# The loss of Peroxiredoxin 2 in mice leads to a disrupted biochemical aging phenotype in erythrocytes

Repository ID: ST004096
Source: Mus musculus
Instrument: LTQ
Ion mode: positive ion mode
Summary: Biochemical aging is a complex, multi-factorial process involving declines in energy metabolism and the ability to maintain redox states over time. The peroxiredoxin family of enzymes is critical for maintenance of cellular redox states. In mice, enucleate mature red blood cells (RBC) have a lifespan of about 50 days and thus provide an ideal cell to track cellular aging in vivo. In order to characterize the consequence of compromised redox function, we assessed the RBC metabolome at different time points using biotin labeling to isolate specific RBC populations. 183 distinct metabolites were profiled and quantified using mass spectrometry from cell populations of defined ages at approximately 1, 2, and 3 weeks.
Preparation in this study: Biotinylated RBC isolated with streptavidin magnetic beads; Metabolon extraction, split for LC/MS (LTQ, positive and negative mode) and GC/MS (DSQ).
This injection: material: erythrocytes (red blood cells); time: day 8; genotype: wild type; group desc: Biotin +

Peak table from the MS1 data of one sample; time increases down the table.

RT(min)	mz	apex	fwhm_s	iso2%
6.29	446.3	1.1e4	2	-
6.29	584.0	1.1e4	3	-
6.29	557.2	8.0e3	2	-
6.29	897.2	7.7e3	4	-
6.30	232.1	3.4e4	16	-
6.30	218.1	3.1e4	16	-
6.30	546.1	2.7e4	3	-
6.30	871.1	1.1e4	4	-
6.30	510.0	9.7e3	3	-
6.31	328.2	2.8e4	9	-
6.31	453.3	2.6e4	1	-
6.31	340.3	1.8e4	13	-
6.31	856.3	1.7e4	2	-
6.31	383.4	3.1e4	14	-
6.31	298.1	2.7e4	8	-
6.31	373.3	9.5e3	5	-
6.31	450.7	7.7e3	2	-
6.32	453.9	5.1e4	5	-
6.32	292.0	2.9e4	3	-
6.32	244.1	2.3e4	10	-
6.32	226.1	2.3e4	19	-
6.32	243.1	2.3e4	11	-
6.32	316.1	2.3e4	8	-
6.32	276.1	2.0e4	9	-
6.32	269.2	2.0e4	13	-
6.32	639.6	9.9e3	3	-
6.33	188.1	3.6e4	15	-
6.33	215.1	3.1e4	10	-
6.33	231.1	2.9e4	15	-
6.33	274.1	2.6e4	8	-
6.33	289.1	2.0e4	11	-
6.33	312.1	1.7e4	6	-
6.33	327.1	1.6e4	4	-
6.33	342.3	1.3e4	5	-
6.33	365.1	7.8e3	5	-
6.33	171.2	4.8e4	32	-
6.33	309.9	2.9e4	7	-
6.33	285.1	2.6e4	19	-
6.33	233.2	2.5e4	12	-
6.33	228.1	2.3e4	13	-
